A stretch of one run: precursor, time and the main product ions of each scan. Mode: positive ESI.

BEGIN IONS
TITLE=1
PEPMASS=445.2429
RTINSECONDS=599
107.965 3
178.844 3
184.979 3
189.130 4
207.005 3
264.926 3
271.157 3
302.164 2
328.947 3
342.202 3
374.977 2
383.211 2
399.152 3
399.235 9
399.281 5
443.200 3
443.331 23
445.239 100
END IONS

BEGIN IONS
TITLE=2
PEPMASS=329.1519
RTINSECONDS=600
90.976 9
95.014 6
158.965 8
161.015 6
251.153 5
283.150 10
296.227 4
327.248 6
329.156 100
END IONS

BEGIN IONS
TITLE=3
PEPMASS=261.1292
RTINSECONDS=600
99.111 4
259.148 5
261.131 100
END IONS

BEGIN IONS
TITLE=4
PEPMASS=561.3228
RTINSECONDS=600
89.047 4
147.040 3
158.958 3
188.904 4
213.011 4
226.940 4
299.297 4
310.308 12
459.239 3
474.036 4
499.786 4
515.332 8
516.325 8
554.430 4
559.305 6
559.381 73
559.521 44
561.325 100
END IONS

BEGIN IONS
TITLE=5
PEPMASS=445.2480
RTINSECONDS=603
89.048 10
147.067 12
147.119 12
208.993 9
239.915 8
246.977 9
278.906 12
312.829 9
314.980 11
341.194 15
388.213 10
395.807 9
399.235 12
400.234 10
400.306 9
428.745 9
443.300 52
443.334 100
END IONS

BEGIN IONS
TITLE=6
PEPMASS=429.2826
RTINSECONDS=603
90.976 5
100.076 8
117.072 5
119.081 4
137.094 6
172.980 5
175.074 5
222.966 6
226.953 14
227.951 7
235.244 5
258.885 6
259.072 5
259.125 5
312.296 5
427.256 11
427.304 100
429.284 36
END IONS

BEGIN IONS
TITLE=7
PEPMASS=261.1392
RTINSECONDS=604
90.981 97
136.094 100
210.953 77
END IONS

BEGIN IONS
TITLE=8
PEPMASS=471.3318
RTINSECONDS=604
149.134 4
165.092 4
206.043 3
216.904 3
311.745 4
324.982 5
329.155 4
347.164 3
349.172 3
351.214 3
397.777 4
423.337 3
426.401 3
468.369 5
469.215 5
469.300 3
469.424 5
471.326 100
END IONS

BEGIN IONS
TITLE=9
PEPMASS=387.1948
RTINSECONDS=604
162.999 4
251.123 4
256.923 5
283.152 5
285.804 3
294.315 3
299.089 4
304.981 3
324.318 5
329.160 4
341.193 11
342.201 10
353.366 3
385.171 4
385.259 30
385.300 15
385.363 5
387.200 100
END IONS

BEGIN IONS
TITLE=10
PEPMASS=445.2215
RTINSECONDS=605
209.113 22
216.918 22
226.960 23
251.092 25
285.140 15
308.808 14
310.886 17
343.145 17
357.042 16
363.326 14
398.983 21
399.232 92
400.232 14
403.709 26
442.687 17
443.251 12
443.297 46
443.331 100
END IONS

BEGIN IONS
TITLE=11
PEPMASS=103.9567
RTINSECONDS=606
103.051 24
103.131 100
104.074 32
104.134 30
END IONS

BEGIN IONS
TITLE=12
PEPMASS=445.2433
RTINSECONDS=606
101.075 4
134.934 3
193.901 3
253.138 3
304.988 3
316.836 4
341.178 8
353.235 4
386.356 3
394.989 4
398.043 3
399.071 4
399.227 14
400.222 4
425.917 4
443.218 5
443.330 31
445.244 100
END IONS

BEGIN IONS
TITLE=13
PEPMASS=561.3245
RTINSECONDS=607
90.973 6
150.128 5
174.963 4
178.831 4
282.276 6
348.993 5
350.823 4
492.225 4
515.334 6
516.318 6
519.266 13
537.373 5
558.462 4
558.503 7
559.135 8
559.381 100
559.518 51
561.324 84
END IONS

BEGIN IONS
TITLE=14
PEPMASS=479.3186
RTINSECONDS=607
124.934 76
139.033 63
241.049 80
242.993 59
243.288 59
256.267 59
271.201 54
281.904 54
311.132 57
312.993 65
337.235 67
341.176 59
420.310 76
438.997 76
439.842 57
465.374 61
476.222 100
476.989 59
END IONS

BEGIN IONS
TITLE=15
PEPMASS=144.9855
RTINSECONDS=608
103.955 1
121.965 100
122.968 2
123.963 2
131.961 30
END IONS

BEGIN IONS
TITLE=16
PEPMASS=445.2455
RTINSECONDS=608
172.978 4
195.123 8
201.072 8
202.984 5
209.973 4
217.081 5
275.033 4
276.966 6
313.004 4
337.197 4
399.233 13
400.236 8
401.197 4
442.226 4
442.363 4
443.283 15
443.329 19
445.240 100
END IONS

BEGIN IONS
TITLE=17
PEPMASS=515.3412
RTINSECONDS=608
80.948 85
84.045 57
90.973 42
140.975 38
221.111 45
228.107 30
234.818 42
256.263 39
345.170 35
363.003 36
412.272 33
438.802 46
469.319 33
470.277 39
473.285 35
499.427 54
513.349 33
513.404 100
END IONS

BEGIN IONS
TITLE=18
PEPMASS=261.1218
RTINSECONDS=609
90.972 100
171.004 34
189.077 40
205.043 43
234.009 45
239.893 48
END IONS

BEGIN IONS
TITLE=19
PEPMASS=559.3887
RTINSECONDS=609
87.044 16
90.978 6
237.103 6
352.803 7
431.088 6
442.055 8
469.321 7
471.327 7
495.818 6
515.314 9
519.262 8
531.904 6
556.381 20
557.365 11
557.501 18
557.555 10
557.880 11
559.388 100
END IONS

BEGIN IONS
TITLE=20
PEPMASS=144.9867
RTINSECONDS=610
121.965 100
122.968 2
123.963 2
131.960 28
END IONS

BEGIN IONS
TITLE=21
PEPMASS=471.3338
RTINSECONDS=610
162.904 4
171.137 5
226.948 6
231.102 4
241.148 7
252.134 4
334.147 4
362.024 5
383.243 6
412.364 4
412.999 6
425.323 5
468.377 5
468.414 7
468.548 5
469.114 5
469.421 14
471.329 100
END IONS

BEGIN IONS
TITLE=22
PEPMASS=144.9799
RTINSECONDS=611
121.965 100
122.968 2
123.963 3
131.960 27
144.981 30
END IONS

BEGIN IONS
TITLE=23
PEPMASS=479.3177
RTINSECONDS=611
80.938 39
123.936 36
140.063 36
250.091 39
265.064 37
267.182 42
282.977 54
302.194 46
311.136 36
312.305 37
337.093 43
361.238 39
389.245 39
419.024 40
435.350 69
438.994 37
476.337 37
477.299 100
END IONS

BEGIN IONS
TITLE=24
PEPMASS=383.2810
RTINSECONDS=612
79.053 8
87.043 14
90.978 7
91.973 7
101.069 8
135.115 10
147.003 7
175.135 6
203.114 9
212.162 7
263.171 6
314.992 9
324.984 7
338.353 9
360.301 8
380.974 8
381.218 10
383.278 100
END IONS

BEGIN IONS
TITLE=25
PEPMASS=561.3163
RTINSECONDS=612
80.953 4
129.064 3
156.945 4
227.127 4
252.116 4
291.205 4
330.847 6
414.286 4
442.934 4
457.272 5
515.319 9
516.316 4
519.264 5
536.368 5
557.053 5
559.376 96
559.515 56
561.324 100
END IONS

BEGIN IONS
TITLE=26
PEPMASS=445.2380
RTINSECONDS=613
80.950 4
146.086 3
175.959 3
182.110 3
186.992 3
238.007 4
246.010 2
254.065 3
275.882 4
284.740 2
287.020 2
340.138 3
399.238 16
400.253 3
402.318 3
443.296 12
443.336 20
445.241 100
END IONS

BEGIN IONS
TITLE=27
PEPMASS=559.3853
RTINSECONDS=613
87.044 24
138.061 5
158.967 6
211.030 5
240.907 5
261.166 5
389.013 5
399.247 7
424.921 5
465.006 5
489.856 5
490.965 6
494.938 5
515.316 26
556.375 5
556.976 5
557.211 5
559.382 100
END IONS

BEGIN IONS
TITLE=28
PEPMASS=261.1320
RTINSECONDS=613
138.937 5
242.980 6
261.129 100
END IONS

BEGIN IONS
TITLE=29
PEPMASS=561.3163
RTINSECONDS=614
158.966 10
172.979 5
227.090 5
239.147 6
281.106 5
282.276 12
310.309 7
416.238 7
421.230 6
494.226 6
506.982 6
515.329 16
516.313 6
545.189 7
559.381 64
559.477 10
559.519 43
561.324 100
END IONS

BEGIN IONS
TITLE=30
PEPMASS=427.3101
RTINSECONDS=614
90.975 47
103.073 58
133.020 64
135.002 69
166.986 58
173.122 51
177.088 62
201.035 78
211.144 60
240.266 51
256.229 67
339.179 100
368.142 58
381.309 89
403.959 67
425.276 89
425.325 60
425.351 53
END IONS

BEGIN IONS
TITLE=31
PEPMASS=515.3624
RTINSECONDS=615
85.100 32
137.052 55
158.982 35
180.113 38
200.037 53
226.951 34
252.012 42
261.067 32
283.096 32
283.263 59
342.979 45
469.307 58
485.664 39
501.349 43
510.384 38
512.371 51
513.384 100
513.513 43
END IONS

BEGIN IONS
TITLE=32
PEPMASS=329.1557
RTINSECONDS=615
90.974 7
158.958 5
162.908 4
223.053 6
239.951 5
247.020 8
261.095 4
311.316 4
327.376 8
329.155 100
END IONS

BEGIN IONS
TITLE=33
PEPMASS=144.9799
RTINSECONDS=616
121.965 100
122.968 2
123.964 3
131.960 28
144.981 38
END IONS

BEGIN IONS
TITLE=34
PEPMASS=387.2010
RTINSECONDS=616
80.947 4
107.963 4
149.132 2
189.907 3
219.027 3
263.161 3
316.923 4
340.960 3
341.192 7
342.193 6
343.205 3
384.822 2
385.194 5
385.255 32
387.200 100
END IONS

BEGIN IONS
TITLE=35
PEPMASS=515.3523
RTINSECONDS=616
80.945 5
138.981 5
225.105 3
254.871 5
256.235 5
287.161 3
306.172 3
318.786 3
372.969 4
387.228 3
411.272 4
429.147 4
443.285 3
472.236 4
508.767 3
513.343 4
513.393 4
515.354 100
END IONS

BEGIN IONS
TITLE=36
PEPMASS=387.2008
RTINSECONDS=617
80.944 4
148.970 5
150.934 3
175.109 3
221.138 3
241.189 4
251.002 3
257.079 4
283.158 3
288.001 6
298.986 3
318.996 7
341.117 4
341.193 9
385.173 4
385.262 35
385.286 22
387.197 100
END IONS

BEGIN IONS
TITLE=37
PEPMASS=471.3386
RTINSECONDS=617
81.068 88
89.058 42
156.039 44
226.949 46
250.903 44
264.975 46
278.985 46
283.179 94
304.967 46
403.279 54
404.967 52
432.991 44
451.326 100
453.309 48
468.271 65
469.097 56
469.262 56
469.319 60
END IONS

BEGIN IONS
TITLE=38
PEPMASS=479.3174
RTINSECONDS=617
98.984 6
107.964 7
124.939 5
132.987 3
244.979 4
252.126 3
281.049 3
283.263 6
311.130 5
332.980 4
405.819 5
421.186 4
433.042 4
437.346 5
463.361 10
477.223 3
477.311 4
479.324 100
END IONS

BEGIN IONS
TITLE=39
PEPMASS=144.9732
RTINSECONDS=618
103.954 1
121.965 100
122.967 2
123.964 2
131.960 29
END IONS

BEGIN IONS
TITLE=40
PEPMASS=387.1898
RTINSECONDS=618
80.946 10
112.086 23
147.999 12
179.059 23
214.012 12
241.108 12
267.265 9
276.996 10
311.223 10
318.215 10
322.976 11
323.963 14
341.084 15
341.192 22
384.280 11
385.255 100
385.294 78
385.332 15
END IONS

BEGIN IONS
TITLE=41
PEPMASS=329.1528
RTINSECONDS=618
124.087 6
139.032 6
158.960 9
177.115 5
181.119 6
185.005 6
239.068 6
247.106 5
254.206 4
261.015 6
262.946 5
327.148 10
329.155 100
END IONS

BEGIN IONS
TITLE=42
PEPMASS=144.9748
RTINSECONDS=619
121.965 100
122.968 2
123.964 3
131.961 28
END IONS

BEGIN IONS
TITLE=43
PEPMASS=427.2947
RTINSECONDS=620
87.042 5
90.978 6
190.967 5
211.109 4
259.010 8
278.284 4
317.096 5
333.247 4
354.348 5
358.939 4
358.968 4
361.795 5
387.017 7
404.994 5
408.243 5
425.277 4
427.300 100
END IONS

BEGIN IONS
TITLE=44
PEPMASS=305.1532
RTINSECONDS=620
91.051 6
113.062 5
303.141 13
303.183 4
303.235 4
305.157 100
END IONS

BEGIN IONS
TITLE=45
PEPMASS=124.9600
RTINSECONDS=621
107.043 97
121.968 100
END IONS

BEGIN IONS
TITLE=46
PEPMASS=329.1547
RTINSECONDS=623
90.972 13
91.978 4
135.000 5
158.966 7
175.013 7
199.027 6
200.095 7
207.059 5
207.122 7
225.088 5
261.068 5
272.048 5
283.143 6
284.153 7
327.211 4
327.370 7
329.156 100
END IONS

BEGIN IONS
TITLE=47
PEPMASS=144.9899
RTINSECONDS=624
103.954 1
121.965 100
122.968 2
123.963 2
131.960 27
END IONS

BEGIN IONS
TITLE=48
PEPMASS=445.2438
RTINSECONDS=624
107.963 7
149.046 5
189.122 9
218.076 4
235.145 4
241.039 4
270.954 5
283.276 5
315.190 5
319.132 5
341.194 4
374.169 4
376.944 4
399.228 13
443.181 4
443.243 6
443.332 36
445.237 100
END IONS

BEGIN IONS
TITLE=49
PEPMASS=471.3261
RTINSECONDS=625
102.127 4
136.122 4
172.852 4
185.116 4
222.977 4
226.952 4
263.087 4
275.050 4
285.126 4
286.834 4
304.979 4
320.221 4
333.062 5
335.129 4
427.300 4
429.042 5
469.308 6
471.327 100
END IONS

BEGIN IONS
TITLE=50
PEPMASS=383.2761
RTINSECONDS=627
81.070 10
87.041 13
117.090 10
148.930 7
184.172 7
204.086 7
221.144 7
227.988 6
247.085 6
284.176 6
286.063 9
314.978 11
325.101 8
341.191 8
345.022 7
380.272 7
381.336 10
383.274 100
END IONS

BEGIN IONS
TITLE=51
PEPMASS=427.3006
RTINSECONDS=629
90.975 3
126.086 3
190.966 2
217.101 4
226.957 2
251.165 5
288.942 2
290.942 2
359.066 2
369.164 4
423.816 2
425.191 9
425.300 4
425.454 2
427.302 100
END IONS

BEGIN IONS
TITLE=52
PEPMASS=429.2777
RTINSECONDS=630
90.976 11
133.983 4
147.005 7
158.983 6
167.069 4
190.969 3
226.948 6
234.137 3
235.242 5
258.893 5
288.094 6
361.191 5
372.211 4
383.267 6
416.262 5
427.223 8
427.303 100
429.279 60
END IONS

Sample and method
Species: Homo sapiens
Mass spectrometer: maXis impact HD
Preparation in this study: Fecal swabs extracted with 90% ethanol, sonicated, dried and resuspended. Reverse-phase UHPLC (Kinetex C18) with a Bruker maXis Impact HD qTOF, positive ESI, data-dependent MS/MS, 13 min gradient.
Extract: 90% ethanol-water
Material: stool (fecal swab)
Method: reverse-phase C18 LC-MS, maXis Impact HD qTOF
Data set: American Gut Phase 1 - Metabolomics
Tags: human, stool, fecal, metabolome
MassIVE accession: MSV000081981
